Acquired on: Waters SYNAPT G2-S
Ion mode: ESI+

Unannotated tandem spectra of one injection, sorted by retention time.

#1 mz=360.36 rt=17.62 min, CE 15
Ion m/z,rel. int.
360.36,999
268.29,655
284.83,102
208.97,73
54.82,69
352.39,63
269.30,54
151.04,53
305.61,50
246.30,48

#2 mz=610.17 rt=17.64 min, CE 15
Ion m/z,rel. int.
355.06,999
266.99,545
281.04,396
221.08,349
400.98,230
223.08,166
357.07,150
282.05,143
147.06,135
149.04,130

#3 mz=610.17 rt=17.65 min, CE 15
Ion m/z,rel. int.
355.06,999
266.99,595
356.06,331
221.08,309
147.06,202
357.06,182
610.17,154
281.05,137
267.99,134
326.96,128

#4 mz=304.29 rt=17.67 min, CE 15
Ion m/z,rel. int.
304.29,999
212.24,511
62.75,213
109.90,189
293.46,173
101.32,159
50.86,154
297.41,154
57.68,148
54.94,148

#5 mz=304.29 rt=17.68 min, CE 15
Ion m/z,rel. int.
304.29,999
91.05,482
212.23,281
267.78,210
254.46,197
247.74,155
223.14,147
273.11,134
283.59,130
92.85,126

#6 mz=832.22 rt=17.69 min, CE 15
Ion m/z,rel. int.
355.06,999
281.04,552
266.99,272
221.08,269
356.06,230
832.21,202
147.06,196
357.06,183
342.01,165
341.01,164

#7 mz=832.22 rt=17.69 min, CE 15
Ion m/z,rel. int.
355.06,999
356.06,659
221.08,570
267.00,362
281.05,359
341.01,344
832.22,302
282.05,267
207.03,229
147.06,214

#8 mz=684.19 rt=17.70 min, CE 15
Ion m/z,rel. int.
341.01,999
355.06,387
221.08,373
342.01,349
147.06,308
281.04,294
429.08,282
429.09,261
267.00,238
267.99,183

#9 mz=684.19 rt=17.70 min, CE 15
Ion m/z,rel. int.
341.01,999
429.08,781
221.08,433
281.05,400
684.19,387
207.03,338
266.99,291
355.06,279
147.06,249
73.05,231

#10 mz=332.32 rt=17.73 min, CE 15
Ion m/z,rel. int.
332.32,999
240.26,290
91.05,192
240.27,123
138.95,99
241.27,96
69.91,56
93.41,48
261.06,41
154.11,33

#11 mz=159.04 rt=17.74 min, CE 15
Ion m/z,rel. int.
114.01,999
127.41,824
147.13,624
148.84,549
115.02,522
151.52,492
109.75,440
123.01,422
107.58,418
149.56,350

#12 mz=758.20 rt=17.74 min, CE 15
Ion m/z,rel. int.
281.04,999
341.01,318
415.03,264
503.10,234
758.20,227
282.05,225
147.06,197
207.03,177
73.05,154
355.06,136

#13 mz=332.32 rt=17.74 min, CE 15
Ion m/z,rel. int.
332.32,999
240.26,504
91.05,273
241.26,83
241.27,61
219.01,29
202.98,26
138.95,24
162.98,23
156.96,21

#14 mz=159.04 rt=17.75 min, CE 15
Ion m/z,rel. int.
113.00,999
68.20,896
56.10,827
117.00,689
89.01,586
98.99,586
77.06,517
110.04,517
131.01,517
159.05,482

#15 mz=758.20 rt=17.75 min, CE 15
Ion m/z,rel. int.
281.05,999
221.08,553
341.01,539
147.06,386
758.20,319
282.05,297
503.10,294
342.01,281
355.06,241
326.96,233

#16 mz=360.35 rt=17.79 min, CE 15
Ion m/z,rel. int.
360.36,999
360.35,915
269.30,669
268.29,415
61.73,398
91.05,313
141.50,298
277.57,273
268.30,223
244.19,212

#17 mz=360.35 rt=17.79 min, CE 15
Ion m/z,rel. int.
360.35,999
268.29,384
269.30,193
91.05,136
68.94,117
75.74,101
140.68,96
173.75,94
53.02,78
114.99,78

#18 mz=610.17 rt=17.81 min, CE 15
Ion m/z,rel. int.
355.06,999
281.05,518
266.99,347
221.08,235
147.06,207
356.06,203
400.98,192
357.06,171
282.05,159
610.17,156

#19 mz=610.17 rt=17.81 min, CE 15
Ion m/z,rel. int.
355.06,999
266.99,630
281.04,492
356.06,386
221.08,370
282.04,325
147.06,250
281.04,210
267.99,196
222.08,193

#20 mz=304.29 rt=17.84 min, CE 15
Ion m/z,rel. int.
304.29,999
254.95,697
98.04,611
212.23,562
213.90,351
304.30,336
287.78,303
59.12,292
160.13,292
59.77,286

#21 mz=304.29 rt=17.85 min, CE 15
Ion m/z,rel. int.
212.23,999
304.29,834
91.05,322
105.22,114
212.68,114
91.04,113
59.79,102
250.91,94
88.07,93
151.14,90

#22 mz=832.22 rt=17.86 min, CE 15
Ion m/z,rel. int.
355.06,999
281.05,787
832.22,501
221.08,407
356.06,314
266.99,293
147.06,225
429.08,210
73.05,158
282.04,141

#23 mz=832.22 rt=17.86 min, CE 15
Ion m/z,rel. int.
355.06,999
281.04,528
221.08,355
357.06,342
832.22,288
266.99,272
207.03,270
416.03,259
341.01,256
356.06,185

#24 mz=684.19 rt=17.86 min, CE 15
Ion m/z,rel. int.
341.01,999
429.08,339
266.99,323
207.03,280
342.01,268
221.08,259
355.06,254
430.08,215
684.19,179
281.05,160

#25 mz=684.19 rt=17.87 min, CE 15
Ion m/z,rel. int.
341.01,999
355.06,676
429.08,651
684.19,509
221.08,415
266.99,412
207.03,380
430.08,294
281.04,256
342.01,211

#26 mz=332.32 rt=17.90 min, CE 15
Ion m/z,rel. int.
332.32,999
240.26,568
91.05,355
138.95,76
219.01,50
214.99,45
85.37,43
241.26,38
300.51,37
79.05,35

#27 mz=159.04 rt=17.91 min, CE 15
Ion m/z,rel. int.
108.10,999
147.11,553
103.02,531
51.10,446
91.02,425
128.02,404
145.38,360
150.34,340

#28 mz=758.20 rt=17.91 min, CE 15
Ion m/z,rel. int.
281.04,999
341.01,341
758.20,300
207.03,235
221.08,215
503.10,183
429.08,164
355.06,154
266.99,136
430.08,132

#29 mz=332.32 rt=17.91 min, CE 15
Ion m/z,rel. int.
332.32,999
240.26,503
91.05,146
241.26,106
138.95,46
219.01,41
261.05,34
138.10,22
92.06,22
242.27,21

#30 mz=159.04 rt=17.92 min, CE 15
Ion m/z,rel. int.
133.26,999
159.05,967
159.04,830
103.02,709
117.00,516
59.36,483
159.04,260

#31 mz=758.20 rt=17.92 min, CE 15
Ion m/z,rel. int.
281.04,999
282.05,426
341.01,387
758.20,366
147.06,250
415.03,213
221.08,204
326.96,200
207.03,174
429.08,164

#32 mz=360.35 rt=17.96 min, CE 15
Ion m/z,rel. int.
360.35,999
268.29,406
268.30,394
360.35,256
73.32,250
91.05,228
267.03,213
244.72,167
90.37,144
255.96,142

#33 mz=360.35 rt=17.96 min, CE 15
Ion m/z,rel. int.
360.35,999
91.05,448
268.29,210
329.97,112
299.45,88
218.97,68
322.29,65
270.30,60
331.88,60
325.37,58

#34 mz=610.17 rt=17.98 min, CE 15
Ion m/z,rel. int.
355.06,999
266.99,728
221.08,569
281.05,503
356.06,337
357.06,280
400.98,200
147.06,194
282.04,184
268.00,128

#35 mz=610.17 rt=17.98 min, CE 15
Ion m/z,rel. int.
355.06,999
266.99,670
221.08,545
281.05,500
267.99,282
357.06,281
147.06,271
356.06,227
268.99,211
400.97,203

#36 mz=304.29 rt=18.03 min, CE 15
Ion m/z,rel. int.
304.30,999
304.29,876
275.54,649
185.62,599
60.88,501
138.64,492
70.12,451
54.17,443
250.86,435
70.84,427

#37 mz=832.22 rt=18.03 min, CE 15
Ion m/z,rel. int.
355.06,999
281.05,896
356.06,476
221.08,341
266.99,266
341.01,237
147.06,198
282.04,185
832.21,169
283.04,152

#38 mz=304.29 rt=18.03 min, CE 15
Ion m/z,rel. int.
304.29,999
212.23,942
91.05,573
275.32,278
213.23,211
302.21,139
244.33,131
240.48,93
139.37,80
270.84,80

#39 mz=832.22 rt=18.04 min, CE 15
Ion m/z,rel. int.
355.06,999
281.05,512
341.01,395
207.03,370
356.06,363
832.23,360
221.08,360
221.08,311
282.05,205
266.99,203

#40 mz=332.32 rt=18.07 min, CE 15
Ion m/z,rel. int.
332.32,999
240.26,362
91.05,212
240.27,120
241.27,88
138.95,52
156.96,44
92.06,41
88.01,39
190.98,29

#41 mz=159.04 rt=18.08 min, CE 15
Ion m/z,rel. int.
117.00,999
78.99,542
159.05,405
85.01,382
87.03,382
131.45,308
95.65,308
114.00,247
62.99,234
104.50,195

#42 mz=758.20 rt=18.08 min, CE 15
Ion m/z,rel. int.
281.04,999
341.01,451
221.08,359
342.01,299
147.06,292
758.21,260
282.04,247
415.03,225
207.03,215
283.05,174

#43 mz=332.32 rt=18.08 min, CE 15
Ion m/z,rel. int.
332.32,999
240.26,505
91.05,118
138.95,108
241.27,104
91.05,76
92.05,47
262.05,45
241.28,44
261.05,37

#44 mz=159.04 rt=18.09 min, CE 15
Ion m/z,rel. int.
103.02,999
111.08,594
62.99,567
117.00,538

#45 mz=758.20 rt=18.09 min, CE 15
Ion m/z,rel. int.
281.04,999
282.04,400
341.01,334
147.06,308
221.08,210
503.10,200
429.08,139
415.03,137
758.20,130
342.01,119

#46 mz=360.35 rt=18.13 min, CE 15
Ion m/z,rel. int.
360.35,999
268.29,926
341.53,267
360.36,222
118.94,185
91.05,182
269.30,172
97.24,158
253.10,142
218.39,137

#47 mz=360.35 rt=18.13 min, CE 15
Ion m/z,rel. int.
360.35,999
268.29,352
269.30,156
182.81,76
327.62,67
91.05,66
344.75,46
257.16,40
290.97,39
92.06,38

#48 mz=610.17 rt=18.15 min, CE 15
Ion m/z,rel. int.
355.06,999
266.99,631
281.05,426
221.08,310
356.06,222
267.99,162
610.17,148
357.06,131
147.06,80
147.06,71

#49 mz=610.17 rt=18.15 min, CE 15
Ion m/z,rel. int.
355.06,999
266.99,499
281.04,432
221.08,273
356.06,173
147.06,159
268.00,138
357.06,125
73.05,123
610.17,102

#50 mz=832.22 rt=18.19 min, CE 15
Ion m/z,rel. int.
355.06,999
281.05,352
221.08,343
832.22,314
356.06,221
266.99,195
341.01,164
283.04,112
357.06,110
416.03,105

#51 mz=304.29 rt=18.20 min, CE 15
Ion m/z,rel. int.
304.30,999
212.23,696
179.15,379
91.06,327
164.96,320
112.42,268
212.35,248
54.06,215
56.51,209
92.06,202

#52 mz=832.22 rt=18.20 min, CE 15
Ion m/z,rel. int.
355.06,999
281.04,457
356.06,356
221.08,323
832.23,314
282.05,256
357.06,193
147.06,179
341.01,162
266.99,126

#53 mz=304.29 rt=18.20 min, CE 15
Ion m/z,rel. int.
304.29,999
212.23,395
91.05,148
212.24,144
138.95,137
213.23,108
249.56,100
63.71,87
76.84,81
191.31,71

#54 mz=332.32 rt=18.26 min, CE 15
Ion m/z,rel. int.
332.32,999
240.26,585
91.05,164
241.27,147
138.95,63
122.96,54
52.28,38
55.02,37
146.95,29
188.89,29

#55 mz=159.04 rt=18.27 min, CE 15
Ion m/z,rel. int.
99.48,999
72.35,860
159.04,581
56.93,558
129.03,488
141.04,441
101.23,341

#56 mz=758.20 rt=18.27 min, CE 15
Ion m/z,rel. int.
281.04,999
341.01,474
221.08,333
758.20,326
326.96,280
282.05,265
147.06,257
207.03,170
429.08,163
341.02,154

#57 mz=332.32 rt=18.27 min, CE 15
Ion m/z,rel. int.
332.32,999
240.26,448
91.05,299
241.27,105
219.01,56
122.96,34
190.98,28
202.98,28
156.96,27
138.95,26

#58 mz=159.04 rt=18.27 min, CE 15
Ion m/z,rel. int.
111.02,999
62.99,881
112.02,881
77.70,823

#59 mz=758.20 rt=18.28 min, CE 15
Ion m/z,rel. int.
281.04,999
341.01,506
282.04,370
342.01,293
758.21,255
147.06,255
415.03,244
221.08,227
207.03,202
326.96,161

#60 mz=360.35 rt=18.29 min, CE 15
Ion m/z,rel. int.
360.35,999
268.29,696
91.05,189
175.36,181
269.30,181
269.30,157
101.96,155
308.13,154
62.30,131
276.32,126

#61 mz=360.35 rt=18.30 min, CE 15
Ion m/z,rel. int.
360.36,999
268.30,531
127.04,192
236.52,154
188.42,130
91.05,109
256.24,92
301.93,90
345.07,90
334.72,77

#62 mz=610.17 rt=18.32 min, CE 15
Ion m/z,rel. int.
355.06,999
221.08,522
266.99,440
356.06,263
281.05,243
400.98,206
357.06,196
147.06,168
281.04,149
268.99,140

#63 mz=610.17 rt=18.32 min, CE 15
Ion m/z,rel. int.
355.06,999
266.99,553
221.08,293
357.06,291
356.06,274
281.04,203
282.05,152
267.99,139
400.97,134
610.17,121

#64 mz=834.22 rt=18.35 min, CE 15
Ion m/z,rel. int.
834.22,999
355.07,712
355.06,688
281.05,643
267.00,643
811.35,629
282.05,605
341.01,594
834.21,474
356.06,426

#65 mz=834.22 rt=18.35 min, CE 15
Ion m/z,rel. int.
355.06,999
281.04,707
834.22,506
356.06,485
341.01,416
429.08,373
357.06,343
147.06,300
221.08,291
283.04,243

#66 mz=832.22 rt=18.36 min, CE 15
Ion m/z,rel. int.
355.06,999
281.05,616
356.06,306
832.22,300
207.03,255
221.08,221
282.04,178
266.99,160
147.06,149
400.97,119

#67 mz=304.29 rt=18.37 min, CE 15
Ion m/z,rel. int.
212.23,999
304.30,393
91.05,298
279.82,201
91.06,148
92.06,133
251.16,133
290.04,122
138.95,117
79.01,98

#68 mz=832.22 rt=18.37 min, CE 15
Ion m/z,rel. int.
355.06,999
281.05,492
221.08,366
357.06,288
832.22,195
326.96,151
147.06,131
356.06,119
222.08,118
266.99,101

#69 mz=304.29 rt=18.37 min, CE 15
Ion m/z,rel. int.
304.29,999
91.05,376
212.24,340
214.05,112
170.53,74
81.02,70
92.05,70
213.15,56
111.08,53
138.95,49

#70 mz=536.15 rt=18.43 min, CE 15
Ion m/z,rel. int.
281.04,999
147.06,247
147.06,145
282.05,145
326.96,113
207.03,98
515.50,87
423.08,86
264.97,78
160.45,77

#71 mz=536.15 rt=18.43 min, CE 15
Ion m/z,rel. int.
281.04,999
147.06,298
282.04,258
326.96,189
265.01,161
415.03,121
447.12,104
417.03,91
418.03,78
475.40,77

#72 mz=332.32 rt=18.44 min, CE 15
Ion m/z,rel. int.
332.32,999
240.26,478
91.05,302
241.27,142
138.95,41
104.95,39
293.68,34
219.01,34
65.04,30
118.07,28

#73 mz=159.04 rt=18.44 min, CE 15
Ion m/z,rel. int.
117.00,999
54.75,688
110.47,425
127.03,377
102.98,328
114.00,279

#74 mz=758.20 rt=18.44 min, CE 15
Ion m/z,rel. int.
281.05,999
341.01,520
221.08,398
282.05,377
147.06,276
503.09,230
207.03,209
758.21,170
415.03,153
266.99,149

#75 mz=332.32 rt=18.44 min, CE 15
Ion m/z,rel. int.
332.32,999
240.26,833
91.05,346
241.27,164
138.95,39
261.05,34
159.04,31
164.97,25
201.65,25
332.29,25

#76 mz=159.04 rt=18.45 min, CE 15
Ion m/z,rel. int.
87.02,999
117.00,469
97.01,358
113.00,358
128.65,333
159.09,333
78.98,181

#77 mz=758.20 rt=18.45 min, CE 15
Ion m/z,rel. int.
281.04,999
341.01,404
355.06,261
415.03,233
342.01,207
221.08,205
282.05,180
503.10,165
758.21,157
326.96,142

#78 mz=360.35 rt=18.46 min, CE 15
Ion m/z,rel. int.
360.35,999
268.29,748
360.36,507
91.05,270
360.35,251
55.30,192
75.15,153
61.58,151
107.23,151
158.04,151

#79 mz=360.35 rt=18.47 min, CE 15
Ion m/z,rel. int.
360.36,999
268.30,453
91.05,310
254.26,92
355.66,83
276.28,79
345.48,76
303.25,60
357.48,53
137.69,49

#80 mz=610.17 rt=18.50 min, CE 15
Ion m/z,rel. int.
355.06,999
266.99,404
281.05,353
221.08,314
147.06,228
356.06,227
357.06,158
400.98,147
267.99,144
610.17,138

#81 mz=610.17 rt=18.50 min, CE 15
Ion m/z,rel. int.
355.06,999
266.99,544
356.06,312
281.04,303
147.06,262
221.08,195
73.05,171
221.08,150
610.17,144
267.99,123

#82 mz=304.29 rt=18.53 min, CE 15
Ion m/z,rel. int.
212.23,999
304.29,899
218.61,245
52.67,233
107.31,211
155.02,202
132.60,188
87.76,182
51.22,179
88.19,162

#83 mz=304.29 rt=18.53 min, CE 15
Ion m/z,rel. int.
212.23,999
304.29,776
91.05,589
239.16,329
304.47,298
64.75,267
294.56,254
282.57,230
138.95,205
282.62,205

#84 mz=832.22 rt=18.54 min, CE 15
Ion m/z,rel. int.
355.06,999
221.08,531
281.05,509
341.01,241
832.22,215
207.03,208
356.07,198
73.05,161
356.06,160
266.99,149

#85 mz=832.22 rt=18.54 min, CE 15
Ion m/z,rel. int.
221.08,999
355.06,940
281.05,869
356.06,825
832.22,378
266.99,321
282.05,208
415.03,206
341.01,178
429.08,166

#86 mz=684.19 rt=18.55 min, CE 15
Ion m/z,rel. int.
341.01,999
207.03,419
429.08,389
221.08,296
266.99,277
355.06,235
342.01,217
343.01,216
684.19,207
147.06,193

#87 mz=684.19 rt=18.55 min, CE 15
Ion m/z,rel. int.
341.01,999
355.06,528
429.08,466
207.03,328
342.01,310
684.19,292
356.06,222
431.08,214
266.99,203
147.06,201

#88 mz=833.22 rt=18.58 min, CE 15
Ion m/z,rel. int.
355.06,999
281.05,477
356.06,401
357.06,218
207.03,217
221.08,179
147.06,150
326.96,147
266.99,111
823.53,100

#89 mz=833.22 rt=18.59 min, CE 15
Ion m/z,rel. int.
355.06,999
281.04,570
356.06,350
266.99,346
221.08,291
282.04,195
833.21,172
341.01,149
208.03,140
357.06,129

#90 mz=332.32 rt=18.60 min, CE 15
Ion m/z,rel. int.
332.33,999
240.26,653
91.05,255
241.27,76
219.01,48
196.47,40
106.01,37
261.06,37
138.95,32
106.96,29

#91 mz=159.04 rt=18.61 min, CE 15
Ion m/z,rel. int.
128.71,999
133.01,859
85.36,790
142.21,763
88.64,534
117.00,511
134.62,488
115.02,465
159.04,465
89.80,442

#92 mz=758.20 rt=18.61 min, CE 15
Ion m/z,rel. int.
281.04,999
341.01,420
758.21,305
221.08,303
207.03,271
355.06,212
283.04,206
415.03,157
430.08,138
503.10,132

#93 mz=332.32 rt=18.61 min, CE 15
Ion m/z,rel. int.
332.32,999
240.26,435
91.05,147
241.27,90
138.95,55
220.01,29
261.06,28
190.98,28
219.01,26
202.97,23

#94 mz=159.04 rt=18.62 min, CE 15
Ion m/z,rel. int.
129.04,999
159.04,527
104.80,436
131.01,416
113.01,291
131.02,283
88.02,272

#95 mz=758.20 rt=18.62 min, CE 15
Ion m/z,rel. int.
281.05,999
341.01,507
147.06,340
282.05,301
221.08,298
415.03,203
222.08,198
283.04,175
221.08,174
503.09,153

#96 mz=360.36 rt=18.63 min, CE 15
Ion m/z,rel. int.
360.36,999
268.29,506
166.79,157
91.06,126
142.55,125
156.58,125
88.53,124
269.30,104
124.72,102
98.65,82

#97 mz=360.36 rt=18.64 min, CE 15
Ion m/z,rel. int.
360.35,999
91.05,447
268.29,346
269.30,185
101.04,95
304.44,75
195.51,61
286.09,61
77.24,57
327.74,56

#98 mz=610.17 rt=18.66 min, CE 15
Ion m/z,rel. int.
355.06,999
266.99,509
356.06,364
221.08,346
281.05,324
357.06,251
147.06,235
400.98,194
326.96,138
282.05,135

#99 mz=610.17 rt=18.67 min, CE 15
Ion m/z,rel. int.
355.06,999
267.00,688
281.05,604
221.08,384
356.06,346
357.06,230
400.98,191
356.06,186
147.06,138
267.99,132

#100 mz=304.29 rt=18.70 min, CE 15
Ion m/z,rel. int.
304.29,999
212.23,816
158.87,430
218.50,321
120.31,308
173.50,300
262.66,274
271.59,274
300.57,265
294.96,256

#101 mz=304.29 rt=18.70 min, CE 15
Ion m/z,rel. int.
304.29,999
91.05,195
65.04,159
212.23,157
66.49,102
264.13,102
93.57,93
176.47,87
118.08,84
219.01,84

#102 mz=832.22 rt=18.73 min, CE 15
Ion m/z,rel. int.
355.06,999
281.05,718
221.08,394
207.03,328
266.99,255
147.06,224
832.22,190
415.03,182
429.08,148
356.06,142

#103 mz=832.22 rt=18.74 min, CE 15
Ion m/z,rel. int.
355.06,999
281.04,699
356.06,509
221.08,243
832.23,213
357.06,196
267.00,153
207.03,153
326.96,151
282.04,151

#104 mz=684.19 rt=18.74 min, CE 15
Ion m/z,rel. int.
341.01,999
429.08,892
207.03,629
221.08,499
430.08,423
343.01,414
342.01,409
355.06,397
281.05,303
356.06,274

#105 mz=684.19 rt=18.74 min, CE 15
Ion m/z,rel. int.
341.01,999
207.03,436
221.08,396
429.08,339
342.01,336
281.04,280
684.19,264
355.06,217
430.08,215
400.98,197

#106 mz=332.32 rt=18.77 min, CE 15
Ion m/z,rel. int.
332.32,999
240.26,538
91.05,312
241.27,93
138.95,65
219.01,48
90.00,36
245.00,34
183.32,33
95.83,26

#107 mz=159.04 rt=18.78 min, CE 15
Ion m/z,rel. int.
132.24,999
134.71,672
131.14,638
117.00,517
118.99,497
86.99,426
117.06,379
159.10,379
87.02,362
101.00,362

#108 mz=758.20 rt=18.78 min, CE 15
Ion m/z,rel. int.
281.05,999
341.01,728
282.04,350
758.21,309
342.01,305
221.08,282
147.06,268
207.03,244
326.96,241
503.10,238

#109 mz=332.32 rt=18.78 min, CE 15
Ion m/z,rel. int.
332.32,999
240.26,374
91.05,178
241.27,131
138.95,48
164.97,33
156.96,18
92.06,15
194.97,15
176.96,13

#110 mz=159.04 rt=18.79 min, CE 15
Ion m/z,rel. int.
54.44,999
63.04,859
130.04,759

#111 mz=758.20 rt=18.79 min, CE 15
Ion m/z,rel. int.
281.05,999
341.01,463
758.21,296
147.06,285
415.03,194
341.01,176
326.96,159
267.00,156
758.22,133
342.01,132

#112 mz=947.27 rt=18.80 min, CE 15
Ion m/z,rel. int.
751.36,999
153.96,855
136.74,791
246.77,711
741.63,687
833.09,687
695.24,679
87.14,655
243.52,655
743.71,647

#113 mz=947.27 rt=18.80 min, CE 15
Ion m/z,rel. int.
732.57,999
505.91,678
218.61,404
690.68,362
481.21,295
521.40,274
939.92,274
765.36,264
578.59,259
563.54,254

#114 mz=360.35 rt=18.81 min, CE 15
Ion m/z,rel. int.
360.35,999
360.36,562
268.29,477
268.30,409
91.05,403
272.23,300
348.06,268
166.96,242
124.53,199
219.40,194

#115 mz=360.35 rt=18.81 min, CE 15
Ion m/z,rel. int.
360.36,999
268.29,274
269.30,118
91.05,97
267.37,72
91.05,66
197.02,55
299.74,55
289.84,44
271.94,43

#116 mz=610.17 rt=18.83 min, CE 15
Ion m/z,rel. int.
355.06,999
266.99,887
281.05,705
221.08,559
356.06,295
400.98,293
356.07,266
73.05,231
283.04,214
610.17,203

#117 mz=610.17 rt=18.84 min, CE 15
Ion m/z,rel. int.
355.06,999
266.99,607
221.08,476
281.05,448
356.06,254
400.98,223
73.05,184
147.07,148
357.06,133
282.04,132

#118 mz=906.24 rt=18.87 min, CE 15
Ion m/z,rel. int.
355.06,999
341.01,859
355.07,855
221.08,650
356.06,459
906.23,439
281.04,388
429.08,384
342.01,372
356.07,322
